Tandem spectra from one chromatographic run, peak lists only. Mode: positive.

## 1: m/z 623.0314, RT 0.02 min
40-100% | 540.0072	623.0317
10-40% | 331.9536	393.9702	413.9767	415.9742	455.9882	475.9955	477.9898	541.0094	558.0173
0-10% | 125.9953	287.9486	289.9411	290.9261	291.9383	329.9615	351.9620	352.9447	353.9579	373.9660	391.9731	395.9597	456.9942	457.9776	478.9899	559.0231

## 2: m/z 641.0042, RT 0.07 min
40-100% | 602.0274
10-40% | 125.9957	284.8514	457.9775	539.9574	540.0039	602.9850	603.0244	621.9609	641.0030

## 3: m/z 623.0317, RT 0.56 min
40-100% | 477.9869	540.0047	623.0307
10-40% | 331.9549	393.9699	413.9792	415.9716	455.9879	475.9927	541.0106	558.0190
0-10% | 125.9921	247.9297	269.9373	274.9338	287.9473	289.9435	290.9279	291.9366	311.9487	329.9555	333.9494	349.9632	351.9613	353.9533	373.9649	395.9627	414.9583	457.9810	478.9850	559.0184

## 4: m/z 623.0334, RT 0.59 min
40-100% | 477.9889	540.0081	623.0320
10-40% | 331.9521	351.9603	393.9702	413.9745	415.9731	455.9873	475.9905	541.0105	558.0180
0-10% | 125.9927	245.9375	248.9809	267.9413	269.9378	287.9452	289.9396	290.9248	291.9405	292.9222	329.9591	333.9479	349.9633	352.9431	353.9558	373.9644	391.9750	395.9620	457.9797	478.9902	559.0216

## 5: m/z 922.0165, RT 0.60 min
40-100% | 922.0157
0-10% | 175.1172	320.0553	437.9402	484.9102	622.0424	789.9141	789.9581	790.0042

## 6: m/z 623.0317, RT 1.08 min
40-100% | 477.9897	540.0061	623.0298
10-40% | 331.9532	393.9682	413.9777	415.9732	455.9862	475.9935	541.0090	558.0179
0-10% | 168.0020	204.9734	269.9383	287.9471	289.9434	290.9260	291.9402	292.9247	309.9549	311.9490	329.9572	333.9500	351.9568	352.9455	353.9596	373.9605	395.9685	411.9796	414.9622	457.9826	478.9852

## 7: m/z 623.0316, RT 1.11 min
40-100% | 540.0044	623.0318
10-40% | 331.9539	351.9594	393.9707	413.9777	415.9716	455.9864	475.9940	477.9897	541.0085	558.0168
0-10% | 125.9939	247.9336	269.9394	274.9329	287.9482	289.9445	290.9298	291.9405	292.9306	309.9474	329.9586	333.9521	349.9601	353.9518	373.9613	391.9760	395.9673	411.9863	416.9598	457.9865	478.9894

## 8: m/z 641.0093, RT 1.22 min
40-100% | 602.0141
10-40% | 270.9405	561.9889	562.0259	582.0233	601.9050	603.0256	621.9805

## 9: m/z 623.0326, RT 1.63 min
40-100% | 477.9893	540.0048	623.0310
10-40% | 331.9560	393.9701	413.9764	415.9692	455.9859	475.9955	541.0084	558.0163
0-10% | 125.9918	269.9362	287.9489	289.9453	290.9267	291.9421	333.9476	351.9598	353.9584	373.9645	395.9647	457.9864	478.9890	602.0269

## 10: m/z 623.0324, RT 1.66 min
40-100% | 540.0071	623.0306
10-40% | 331.9520	393.9698	413.9764	415.9731	455.9898	475.9930	477.9901	541.0052	558.0150
0-10% | 247.9350	269.9388	287.9488	289.9422	290.9264	329.9558	333.9465	351.9593	353.9515	373.9645	395.9690	411.9779	457.9839	478.9917	559.0226

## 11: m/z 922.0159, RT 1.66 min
40-100% | 922.0153
0-10% | 187.9392	300.1998	458.8760	791.0037	833.7124

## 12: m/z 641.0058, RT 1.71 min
40-100% | 601.9536	602.0174
10-40% | 375.0094	540.0240	562.0276	602.9912	603.0267

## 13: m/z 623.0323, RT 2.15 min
40-100% | 477.9889	540.0059	623.0319
10-40% | 393.9708	413.9754	415.9728	455.9853	475.9943	541.0121	558.0174
0-10% | 125.9929	269.9376	287.9491	289.9456	290.9250	291.9407	329.9613	331.9533	333.9522	351.9562	353.9534	373.9597	395.9620	416.9647	457.9842	478.9876	559.0211

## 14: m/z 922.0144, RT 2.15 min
40-100% | 922.0110
0-10% | 752.8030	753.8840	789.9666	790.0080

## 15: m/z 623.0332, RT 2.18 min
40-100% | 540.0066	623.0333
10-40% | 331.9490	393.9689	413.9782	415.9714	455.9861	475.9949	477.9886	541.0082	558.0170
0-10% | 269.9384	287.9464	289.9432	290.9275	291.9387	311.9492	333.9508	349.9650	351.9609	353.9532	373.9586	391.9688	395.9675	457.9820	478.9793

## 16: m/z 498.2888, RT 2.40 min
40-100% | 213.1261
10-40% | 185.0963	199.1471
0-10% | 157.0743	157.0941	158.1102	171.1552	172.1560	187.0204	193.0648	213.0535	213.0753	214.1016	268.1548	277.9390	286.1759	314.1234	371.1126	402.2905

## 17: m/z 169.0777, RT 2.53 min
40-100% | 169.0775
10-40% | 115.0567
0-10% | 116.0586	140.0481	142.0588

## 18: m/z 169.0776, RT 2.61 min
40-100% | 169.0774
10-40% | 115.0580
0-10% | 115.0298	116.0560	126.0878	128.0751	140.0554	142.0701	143.0706

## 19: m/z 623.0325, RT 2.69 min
40-100% | 477.9877	540.0057	623.0339
10-40% | 331.9537	393.9697	413.9779	415.9720	455.9851	475.9969	541.0035	558.0172
0-10% | 125.9937	204.9752	247.9352	267.9426	269.9379	287.9484	289.9449	291.9403	309.9495	311.9496	329.9513	333.9467	351.9595	353.9525	373.9634	391.9810	395.9689	457.9853	478.9838	559.0229

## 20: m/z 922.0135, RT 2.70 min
40-100% | 301.0710	922.0152
0-10% | 146.0717	302.0790	303.0670	304.0763	485.9746	524.2499	644.0134

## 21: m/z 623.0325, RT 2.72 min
40-100% | 477.9876	540.0074	623.0312
10-40% | 331.9563	351.9568	393.9700	413.9774	415.9719	455.9880	475.9930	541.0065	558.0129
0-10% | 125.9916	269.9407	287.9478	289.9417	290.9270	291.9414	292.9268	309.9530	311.9491	329.9573	333.9527	349.9650	353.9561	373.9684	391.9740	395.9704	457.9859	478.9887	559.0201

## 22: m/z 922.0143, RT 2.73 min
40-100% | 922.0120
10-40% | 301.0708	302.0716
0-10% | 98.8550	303.0777	399.1389	622.0283	643.9999	715.8195

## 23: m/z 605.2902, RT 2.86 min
40-100% | 235.1094	263.1013
10-40% | 219.1509	226.1162	227.0997	228.1068	228.1386	229.1401	236.1172	264.1064	362.1738
0-10% | 101.0751	117.0711	120.0822	145.0620	166.1197	175.0948	181.1022	199.1036	200.1446	211.0756	217.0976	241.1066	244.0873	244.1285	253.1247	323.1177	326.1660	337.1996	388.1053	391.1443	410.0258	420.9814	451.5547	464.0967	603.2355

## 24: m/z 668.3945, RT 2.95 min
40-100% | 355.1951
10-40% | 141.1024	258.1462	296.1992	356.1881	622.0150
0-10% | 116.0711	167.1164	169.0956	183.1567	195.1052	197.1239	211.1431	266.1464	276.1382	280.0920	322.1732	336.9014	337.1907	350.1938	355.1047	357.2007	362.1323	417.1913	445.9088	499.7722	540.0109	621.9771	662.3076	668.3876

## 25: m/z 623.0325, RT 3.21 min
40-100% | 477.9890	540.0052	623.0307
10-40% | 393.9692	413.9756	455.9861	475.9933	558.0197
0-10% | 287.9506	289.9447	290.9256	311.9462	329.9562	331.9558	351.9582	353.9522	373.9622	395.9659	415.9721	457.9850	541.0080

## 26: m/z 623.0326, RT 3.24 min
40-100% | 540.0066	623.0309
10-40% | 331.9527	393.9709	413.9761	415.9731	455.9851	475.9948	477.9883	541.0072	558.0197
0-10% | 125.9941	269.9373	287.9478	289.9439	290.9289	291.9380	309.9523	329.9553	333.9493	349.9719	351.9589	352.9433	353.9564	373.9608	391.9805	395.9634	416.9541	457.9854	478.9895	559.0191

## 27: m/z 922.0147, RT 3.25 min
40-100% | 922.0137
10-40% | 510.2553
0-10% | 132.9830	301.1371	316.1563	413.2025	511.2486	574.1702	596.8182	644.0250	658.3260

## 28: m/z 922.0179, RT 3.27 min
40-100% | 922.0120
0-10% | 189.1293	384.7615	400.0944	413.1945	479.2241	510.1405	510.2487	511.2139	527.6474	655.1679	789.9610	886.6333	919.4962

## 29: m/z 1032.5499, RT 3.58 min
40-100% | 510.2493
10-40% | 413.2054	511.2523
0-10% | 195.1054	249.1560	263.1362	277.1570	311.1491	316.1141	316.1479	365.1803	376.2110	377.2256	414.2058	473.2778	485.1004	496.2949	510.1453	511.1763	512.2407	524.2362	620.3528	621.3543	657.3254	658.3370	861.5156	1030.7291	1032.5605

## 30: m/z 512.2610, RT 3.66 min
40-100% | 208.0636	333.2219
10-40% | 126.0255	195.1171	225.1264	239.1456	251.1456	291.2122	305.2281	315.2151	334.2206	350.1435	351.2432	458.2221
0-10% | 171.1195	183.1195	193.1028	207.1052	207.1272	208.0213	209.0565	209.1306	210.0585	211.1522	223.1462	237.1409	237.1632	263.1719	273.0927	277.1953	289.2043	291.1740	334.1873	459.2309	476.2556	494.2598

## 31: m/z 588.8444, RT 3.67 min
40-100% | 171.1513	199.1422	213.1234
10-40% | 200.1523	214.1292	548.3195	568.2220
0-10% | 110.0690	114.0720	116.0760	169.0925	172.1558	199.0960	214.1004	215.1264	251.1562	252.1373	270.1510	270.1768	322.1874	366.1477	398.1947	398.2223	407.2324	417.2138	435.2352	478.2894	488.2628	506.2820	507.3350	520.2429	520.3273	549.3408	568.1597	569.2247	586.2448

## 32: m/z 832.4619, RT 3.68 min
40-100% | 213.1248	310.1750
10-40% | 277.1513	311.1842
0-10% | 116.0729	195.1163	214.1262	245.1278	249.1625	263.1396	278.1566	310.0884	312.1831	376.2178	457.2361	575.2599	592.3416	621.3453

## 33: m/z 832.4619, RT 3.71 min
40-100% | 310.1751
10-40% | 213.1293	235.1443	249.1604	277.1611	310.1219	311.1809	374.1990	376.2177
0-10% | 141.0674	195.1160	213.0863	214.1445	215.0366	228.1775	235.1230	245.1209	263.1398	264.1458	277.1318	301.1118	320.0675	360.1752	376.1706	457.2559	473.2598	494.2708	567.2749	570.3241	573.1666	574.2464	592.3448	620.3143	644.0147	832.4683

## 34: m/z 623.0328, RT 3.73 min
40-100% | 540.0047	623.0327
10-40% | 331.9532	393.9708	413.9740	415.9731	455.9850	475.9929	477.9894	541.0079	558.0158
0-10% | 204.9773	269.9297	287.9486	289.9435	290.9271	291.9396	292.9214	311.9436	329.9629	333.9543	349.9681	351.9587	352.9487	353.9594	373.9660	391.9781	395.9638	416.9597	457.9855	478.9828

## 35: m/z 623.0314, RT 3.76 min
40-100% | 540.0059	623.0324
10-40% | 331.9511	393.9683	413.9767	415.9731	455.9891	475.9897	477.9898	541.0097	558.0156
0-10% | 204.9760	269.9386	274.9340	287.9465	289.9436	290.9283	291.9395	311.9503	329.9547	333.9485	351.9621	353.9564	373.9656	391.9765	395.9616	457.9828	478.9816	559.0161

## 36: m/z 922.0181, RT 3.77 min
40-100% | 922.0154
10-40% | 337.1144
0-10% | 233.1642	255.1195	315.0572	315.1333	334.1781	355.1299	442.2096	524.2192	592.2512	593.2615	604.2602	677.9277	695.3102	789.9792	869.7520

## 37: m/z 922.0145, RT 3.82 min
40-100% | 922.0175
0-10% | 126.0265	337.2506	524.2142	535.0726	541.2507	574.2167	588.0789	789.9813

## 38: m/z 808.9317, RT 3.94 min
40-100% | 460.2525	532.2930	554.2747
10-40% | 335.2383	461.2479	478.2611	479.2662	496.2717	514.2833	533.2975	536.2667	555.2760	556.2751
0-10% | 148.0058	336.2367	429.2619	430.2618	447.2722	462.2571	480.2484	497.2782	515.2848	516.2812	518.2536	534.2997	537.2688

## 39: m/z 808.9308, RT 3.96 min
40-100% | 460.2504	554.2762
10-40% | 335.2354	429.2607	461.2547	478.2625	496.2719	514.2829	532.2941	533.2913	536.2650	555.2781	556.2739
0-10% | 148.0054	336.2329	411.2514	447.2722	462.2565	479.2718	480.2589	497.2732	498.2726	515.2863	516.2753	518.2501	534.2996	537.2627	554.1165

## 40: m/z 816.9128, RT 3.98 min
40-100% | 335.2345	460.2518	478.2613	496.2724	514.2805	532.2966	554.2773
10-40% | 336.2403	461.2489	479.2645	497.2676	515.2809	516.2028	533.2964	536.2647	555.2798	576.2568
0-10% | 253.1653	335.1746	353.2549	354.2565	378.1755	429.2651	461.2021	462.2395	480.2655	498.1559	498.1945	498.2750	499.1937	499.2677	534.2234	534.3110	552.2229	556.2789	570.2416

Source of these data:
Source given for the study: animalia
Instrument: maXis
Preparation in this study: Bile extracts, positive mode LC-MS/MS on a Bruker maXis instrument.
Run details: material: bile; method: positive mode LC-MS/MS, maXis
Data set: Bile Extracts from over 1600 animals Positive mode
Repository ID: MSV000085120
